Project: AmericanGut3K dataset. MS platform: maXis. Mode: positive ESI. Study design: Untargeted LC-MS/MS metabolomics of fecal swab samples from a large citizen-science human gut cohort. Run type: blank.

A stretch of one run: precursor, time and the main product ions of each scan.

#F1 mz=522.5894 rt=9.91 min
#m/z	intensità
80.9488	0.05
109.0986	0.05
124.0864	0.30
133.0853	0.21
156.9446	0.06
157.1126	0.07
165.0569	0.05
177.1141	0.05
184.9795	0.06
190.8980	0.09
205.0451	0.05
210.8778	0.05
216.9131	0.06
226.9528	0.21
249.1421	0.07
296.2557	0.09
297.0892	0.06
298.3470	0.09
330.9372	0.05
341.9232	0.05
397.2149	0.10
405.2369	0.07
420.8304	0.08
430.8042	0.07
454.9681	0.05
466.5312	0.06
478.8680	0.08
480.9671	0.05
483.4078	0.05
503.3269	0.07
505.8591	0.05
507.4301	0.07
520.3364	0.09
520.5170	0.06
520.5937	0.15
522.5970	1.00

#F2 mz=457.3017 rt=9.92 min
#m/z	intensità
77.0382	0.29
80.9482	0.34
107.0723	0.38
115.0742	0.93
123.1139	0.39
135.0047	0.67
137.0102	0.37
144.0607	0.34
150.0250	0.38
163.0500	0.28
169.0880	0.32
175.0168	0.53
206.8801	0.38
218.9206	0.62
239.1512	0.30
257.8531	0.34
286.9351	0.28
287.1069	0.33
291.1192	0.32
299.1601	0.34
315.1772	0.53
342.8307	0.39
351.1927	0.42
366.0078	0.30
399.1697	0.37
399.2567	0.87
402.0444	0.39
404.0002	0.68
413.2321	0.28
437.3446	0.30
441.3190	1.00
446.8266	0.43
454.5226	0.28
455.1910	0.87
455.3089	0.79
455.4773	0.33

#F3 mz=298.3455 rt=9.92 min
#m/z	intensità
80.9406	0.07
83.0845	0.09
92.0502	0.04
98.9817	0.06
133.0880	0.04
158.9653	0.05
161.0250	0.07
162.9944	0.05
177.1131	0.05
184.8931	0.04
186.2261	0.06
195.9930	0.06
204.8442	0.06
229.1381	0.04
239.2393	0.03
240.2375	0.05
258.8977	0.03
265.1896	0.06
282.2844	0.04
283.1720	0.11
296.2499	0.04
296.2940	0.05
298.3476	1.00

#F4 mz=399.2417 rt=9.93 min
#m/z	intensità
80.9451	0.01
83.0874	0.02
89.0579	0.02
90.9745	0.02
98.9842	0.05
101.0961	0.29
102.0979	0.03
124.9983	0.04
140.9921	0.01
143.0112	0.02
145.1146	0.01
155.0336	0.01
184.8853	0.01
190.9093	0.02
198.1990	0.01
199.0716	0.87
199.8514	0.01
200.0743	0.07
201.0773	0.01
201.1179	0.01
211.0951	0.01
216.9220	0.01
224.9693	0.02
225.0874	0.04
243.1007	0.04
255.1390	0.03
296.2915	0.01
298.9700	0.01
299.0781	0.02
299.1602	1.00
300.1637	0.13
310.3042	0.02
311.2959	0.04
343.1799	0.02
397.1911	0.01
397.4666	0.03

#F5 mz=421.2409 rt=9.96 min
#m/z	intensità
85.1027	0.03
133.0821	0.04
141.0932	0.05
146.9820	0.55
149.0267	0.06
195.1195	0.07
203.0447	0.13
205.0531	0.04
216.9236	0.04
221.0558	0.34
223.1172	0.03
277.1240	0.03
321.1440	1.00
322.1501	0.14
323.1449	0.05
405.2952	0.04
419.2765	0.21

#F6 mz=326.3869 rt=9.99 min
#m/z	intensità
84.0939	0.11
90.9756	0.33
135.0030	0.06
158.9638	0.25
165.0707	0.05
179.1382	0.06
184.2068	0.05
186.2206	0.06
237.1142	0.06
256.9609	0.05
257.0219	0.05
257.9118	0.07
259.0580	0.10
259.0958	0.08
265.1964	0.04
279.1943	0.08
282.2770	0.14
282.3166	0.05
283.1707	0.05
324.3246	0.19
324.3608	1.00

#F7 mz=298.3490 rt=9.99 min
#m/z	intensità
86.0589	0.03
89.0585	0.03
98.0661	0.03
137.0636	0.04
158.1901	0.07
159.1930	0.03
161.0174	0.03
182.9805	0.03
184.8904	0.03
186.2249	0.03
240.1245	0.02
254.8947	0.03
282.2777	0.03
283.1769	0.04
296.3342	0.03
298.3483	1.00

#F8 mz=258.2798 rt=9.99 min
#m/z	intensità
90.9788	0.13
130.0257	0.02
132.9881	0.03
175.1238	0.03
176.9280	0.02
190.9669	0.03
192.0179	0.03
240.2690	0.03
241.2711	0.09
258.2781	1.00

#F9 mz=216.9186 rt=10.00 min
#m/z	intensità
80.9487	1.00
90.9788	0.51

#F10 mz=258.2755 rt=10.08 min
#m/z	intensità
90.9768	0.22
105.0405	0.08
133.9821	0.05
138.0900	0.05
165.1300	0.04
188.9163	0.05
223.9552	0.07
234.9509	0.04
240.2478	0.04
241.1090	0.04
258.2777	1.00

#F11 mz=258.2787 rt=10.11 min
#m/z	intensità
90.9754	0.13
95.9048	0.04
120.9873	0.04
163.0523	0.03
199.0058	0.03
240.2656	0.04
258.2786	1.00

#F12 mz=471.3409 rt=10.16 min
#m/z	intensità
82.0263	0.13
86.1049	0.13
89.0620	0.36
90.0624	0.13
99.1146	0.15
106.9655	0.17
113.1334	0.17
133.0899	0.20
135.0017	0.40
136.0466	0.18
147.0607	0.16
147.1128	0.22
185.1268	0.12
203.1245	0.14
206.8997	0.14
220.9320	0.13
241.0407	0.19
257.9124	0.17
265.0487	0.18
272.3293	0.17
283.1586	0.24
293.0959	0.13
334.0515	0.13
359.1586	0.13
371.2244	0.15
381.3851	0.20
451.3551	0.32
451.8214	0.13
452.3640	0.28
467.5330	0.18
468.2035	0.14
468.3769	0.30
468.5437	1.00
469.2366	0.23
469.3015	0.15
469.3759	0.19

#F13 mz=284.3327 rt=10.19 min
#m/z	intensità
80.9457	0.04
82.9424	0.01
184.8741	0.01
214.9765	0.02
216.2639	0.02
216.9221	0.04
218.0860	0.02
226.9761	0.01
240.1524	0.01
240.2971	0.01
242.2831	0.02
243.1340	0.01
243.1858	0.01
251.2183	0.01
257.0399	0.01
284.3322	1.00

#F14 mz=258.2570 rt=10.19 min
#m/z	intensità
80.9484	0.30
81.0719	0.40
85.0511	0.17
90.9771	1.00
115.0768	0.17
174.1264	0.40
189.0154	0.31
240.2650	0.35
241.2705	0.22

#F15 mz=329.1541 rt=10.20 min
#m/z	intensità
90.9768	0.07
105.0381	0.09
134.9970	0.07
159.9709	0.12
161.1019	0.05
171.0404	0.06
177.0949	0.04
190.0506	0.05
232.9170	0.06
240.2685	0.04
267.1470	0.04
271.0926	0.05
282.2817	0.05
283.2857	0.09
284.0741	0.04
293.2041	0.05
295.1733	0.05
301.0312	0.06
310.2980	0.05
313.1208	0.04
326.3729	0.03
327.0019	0.10
327.2598	0.05
327.3357	0.14
327.3800	1.00
329.1574	0.62

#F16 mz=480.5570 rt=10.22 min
#m/z	intensità
82.9435	0.31
97.1026	0.24
133.0602	0.19
133.0860	0.25
148.9801	0.16
184.8870	0.16
186.0248	0.23
194.1683	0.25
198.9983	0.17
216.9211	0.25
233.9096	0.18
239.1531	0.25
241.2229	0.17
252.9544	0.16
283.1647	0.24
287.9578	0.18
317.1217	0.17
337.2873	0.21
341.9665	0.16
347.1923	0.21
355.2888	0.18
399.2879	0.19
412.9404	0.16
413.1140	0.17
414.9303	0.18
414.9730	0.16
415.0270	0.18
419.2501	0.18
421.2343	1.00
422.2328	0.23
442.9702	0.23
446.1127	0.23
465.2819	0.16
465.3797	0.78
466.3795	0.18
478.3243	0.21

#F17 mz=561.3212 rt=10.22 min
#m/z	intensità
89.0610	0.08
117.0290	0.06
131.1011	0.06
165.1120	0.22
166.0927	0.08
172.9772	0.06
175.1463	0.07
181.0539	0.09
209.1057	0.06
218.9243	0.06
226.9546	0.13
253.9507	0.08
263.1371	0.06
276.1526	0.07
281.2908	0.20
282.2824	0.56
283.2820	0.12
299.3054	0.15
309.3268	0.13
310.3063	0.21
313.1746	0.08
327.3339	0.11
335.2769	0.07
391.1116	0.06
451.1177	0.06
477.3688	0.07
505.3063	0.06
512.4152	0.08
515.3257	0.08
546.8959	0.07
558.3684	0.08
558.6288	0.07
559.3818	0.59
559.5157	1.00
559.5729	0.09
561.3214	0.44

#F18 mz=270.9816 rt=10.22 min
#m/z	intensità
100.0761	0.63
103.0394	1.00
135.0044	0.47
159.1917	0.61
203.0663	0.50
214.0094	0.58
227.1131	0.58
240.2313	0.63
254.2369	0.66

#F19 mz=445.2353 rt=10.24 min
#m/z	intensità
80.9480	0.04
90.9798	0.05
99.1175	0.07
101.0960	0.10
129.0485	0.03
133.0886	0.03
135.0015	0.04
176.0668	0.05
199.0748	0.31
204.1292	0.03
221.1406	0.05
242.9488	0.05
259.1236	0.03
273.1677	0.04
275.1327	0.05
299.1614	0.15
301.1557	0.04
305.1786	0.05
309.1384	0.03
321.1660	0.04
326.2996	0.05
341.1906	0.04
355.2356	0.05
360.1728	0.03
385.2273	0.03
399.2509	1.00
400.2585	0.13
401.2314	0.03
401.9922	0.03
404.9554	0.05
426.1176	0.04
426.2247	0.05
441.9868	0.05
443.1987	0.04
443.3354	0.53
445.2382	0.31

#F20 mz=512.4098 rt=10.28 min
#m/z	intensità
90.9787	0.24
97.1007	0.09
111.0935	0.12
116.1115	0.10
133.0818	0.37
150.9321	0.11
189.1680	0.15
195.1185	0.09
203.0247	0.10
212.0249	0.09
213.1860	0.10
216.9232	0.13
243.9523	0.13
256.2647	0.10
257.2691	0.10
282.2170	0.11
283.1808	0.12
283.2130	0.11
343.1369	0.09
374.8816	0.10
375.1819	0.09
417.7440	0.10
446.9024	0.10
450.9698	0.09
465.3705	0.11
466.9694	0.10
468.3602	0.09
493.4059	0.41
494.4083	0.13
495.3958	0.43
497.4091	0.09
509.5862	1.00
510.4000	0.31
510.4673	0.10
510.5193	0.12
510.5855	0.16

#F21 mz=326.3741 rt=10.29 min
#m/z	intensità
89.0584	0.03
90.9766	0.07
120.9862	0.03
146.9137	0.02
157.0816	0.02
158.9673	0.06
184.2053	0.06
186.2206	0.10
186.9971	0.03
187.2268	0.03
207.0956	0.03
267.2650	0.03
282.2892	0.05
283.1540	0.02
295.1788	0.04
309.2276	0.02
310.3057	0.03
324.1922	0.02
324.3603	0.66
326.3783	1.00

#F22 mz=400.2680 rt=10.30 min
#m/z	intensità
83.0863	0.04
98.9836	0.03
101.0962	0.29
102.0992	0.02
143.0093	0.05
199.0723	0.76
200.0762	0.05
201.0726	0.01
225.0896	0.02
243.1011	0.06
255.1391	0.03
283.2643	0.02
296.2971	0.02
299.1057	0.01
299.1614	1.00
300.1660	0.12
301.1603	0.02
311.2981	0.02

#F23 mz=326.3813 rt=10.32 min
#m/z	intensità
90.9759	0.06
97.1023	0.02
100.0740	0.02
115.9247	0.02
121.0909	0.02
130.9994	0.01
145.0866	0.01
147.9024	0.02
158.9646	0.06
168.0549	0.02
177.1102	0.01
181.1612	0.02
186.2219	0.10
190.8816	0.01
208.0572	0.01
228.9761	0.02
232.9112	0.01
259.1346	0.01
261.1310	0.02
268.2614	0.01
279.0905	0.01
279.9056	0.01
281.3052	0.02
282.2882	0.01
309.2193	0.01
310.3103	0.02
324.2512	0.01
324.3620	0.75
326.3791	1.00

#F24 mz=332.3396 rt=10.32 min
#m/z	intensità
88.0742	0.15
91.0542	1.00
118.0616	0.13
132.1211	0.16
140.0717	0.21
141.0921	0.13
151.0978	0.10
240.2643	0.64
254.2159	0.09
289.1547	0.11
296.3241	0.12
315.0996	0.09
329.1563	0.13
329.1982	0.09
330.1917	0.17
330.3390	0.21

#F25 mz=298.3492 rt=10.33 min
#m/z	intensità
90.9762	0.03
125.0027	0.03
129.9962	0.05
133.0814	0.04
161.0136	0.02
186.2184	0.05
203.1193	0.05
204.1770	0.03
228.9621	0.03
231.0634	0.05
253.1517	0.03
283.1866	0.08
296.3232	0.02
298.3464	1.00

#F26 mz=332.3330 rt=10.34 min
#m/z	intensità
91.0569	0.15
92.0551	0.08
124.0895	0.08
162.9982	0.12
164.1099	0.06
212.2364	0.09
240.2517	0.09
240.8643	0.05
241.7253	0.05
256.1680	0.06
265.2143	0.05
284.8991	0.06
285.1543	0.06
290.9485	0.07
299.0527	0.05
317.1356	0.07
330.3326	0.05
332.3299	1.00

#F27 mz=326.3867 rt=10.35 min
#m/z	intensità
83.0878	0.06
87.0456	0.08
90.9766	0.17
98.9221	0.04
104.8743	0.05
133.0863	0.06
137.0253	0.04
143.8382	0.04
158.9637	0.03
169.0484	0.03
186.2227	0.13
190.0599	0.04
190.9149	0.05
190.9477	0.04
190.9690	0.03
196.2208	0.06
200.9771	0.06
232.9086	0.03
251.0998	0.05
258.8807	0.06
259.1238	0.04
280.1633	0.08
282.3121	0.04
283.1862	0.04
311.3168	0.04
315.2851	0.04
324.3210	0.11
324.3612	1.00
324.8132	0.03

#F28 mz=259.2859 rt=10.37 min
#m/z	intensità
90.9777	1.00
116.0516	0.25
135.0023	0.16
136.0913	0.22
202.2092	0.16
217.0510	0.26
240.2672	0.14

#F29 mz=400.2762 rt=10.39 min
#m/z	intensità
79.1113	0.02
83.0876	0.04
84.0883	0.02
98.9844	0.02
101.0956	0.26
124.9988	0.06
140.0702	0.01
143.0095	0.06
144.9592	0.01
185.8893	0.01
190.9005	0.01
199.0742	0.59
200.0734	0.05
201.0793	0.01
225.0885	0.04
244.1165	0.01
277.0403	0.01
283.2653	0.02
299.1017	0.02
299.1612	1.00
300.1665	0.17
301.1620	0.03
310.2987	0.01
311.2937	0.02
318.7488	0.01
323.8374	0.01
334.9647	0.01
343.2184	0.01
353.2441	0.01
398.2164	0.01

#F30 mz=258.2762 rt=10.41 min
#m/z	intensità
90.9795	1.00
120.9873	0.55
173.8923	0.31
185.0925	0.29
185.2329	0.33
189.0462	0.22
190.9660	0.69
191.0288	0.27
198.9940	0.20
211.0946	0.24
217.0217	0.35
240.1546	0.29

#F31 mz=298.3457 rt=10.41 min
#m/z	intensità
83.0862	0.03
101.0730	0.02
106.9508	0.02
158.1864	0.02
161.0201	0.02
184.8928	0.04
185.9855	0.02
186.2280	0.03
188.9065	0.03
196.0882	0.02
199.0664	0.02
216.2690	0.03
280.0534	0.01
282.2773	0.02
283.1825	0.02
296.2125	0.02
296.3287	0.03
298.3458	1.00

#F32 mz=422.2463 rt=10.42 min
#m/z	intensità
80.9498	0.04
89.0573	0.06
133.0853	0.05
141.0887	0.05
146.9812	0.57
149.0263	0.06
164.9888	0.05
195.1239	0.07
203.0421	0.08
221.0544	0.52
222.0587	0.04
223.1191	0.05
320.9060	0.05
321.1437	1.00
322.1408	0.11
405.3243	0.05
405.3604	0.05
407.3476	0.08
420.2793	0.06
420.7028	0.04

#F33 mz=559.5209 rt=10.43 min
#m/z	intensità
81.0302	0.16
87.0453	0.49
89.0583	0.38
99.1158	0.28
117.0979	0.15
133.0880	0.15
134.0895	0.16
145.0528	0.17
171.1365	0.19
172.0989	0.15
177.1207	0.21
203.1261	0.29
210.1156	0.17
248.2147	0.19
281.2969	0.41
282.2811	0.47
291.2212	0.16
331.2407	0.20
336.9884	0.16
349.1763	0.17
352.9086	0.15
358.0730	0.16
372.7143	0.15
374.2350	0.15
376.9779	0.16
390.0483	0.25
401.8725	0.17
421.2360	0.34
423.2375	0.19
425.2120	0.21
539.4222	0.56
540.4170	0.18
556.3806	0.39
556.4429	0.38
557.3702	0.53
559.5230	1.00

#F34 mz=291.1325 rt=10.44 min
#m/z	intensità
80.9470	0.43
90.9784	0.37
109.0102	0.43
124.0848	0.37
163.0027	0.80
182.1064	0.41
183.0378	1.00
184.0441	0.59
222.9719	0.53
256.0588	0.43
263.0876	0.43
289.1305	0.94

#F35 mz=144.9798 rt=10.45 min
#m/z	intensità
121.9660	1.00
123.9649	0.04
131.9619	0.39
132.9614	0.02
144.9810	0.40

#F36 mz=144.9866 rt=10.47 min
#m/z	intensità
85.0218	0.02
103.9559	0.04
121.9664	1.00
123.9657	0.02
131.9610	0.38
133.9558	0.03

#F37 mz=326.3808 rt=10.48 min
#m/z	intensità
89.0610	0.03
90.9771	0.05
97.1014	0.01
97.9537	0.02
119.0419	0.02
127.1096	0.02
132.9914	0.02
145.0876	0.01
156.9497	0.01
158.9626	0.02
186.2216	0.07
195.1155	0.02
196.9310	0.02
209.0410	0.02
223.2187	0.01
227.9170	0.01
257.0396	0.02
281.1534	0.02
281.2599	0.01
282.2751	0.02
282.3145	0.03
283.2865	0.02
285.2148	0.03
297.6936	0.01
309.2331	0.01
310.3156	0.01
311.2216	0.02
312.3199	0.01
324.3632	0.73
326.3786	1.00
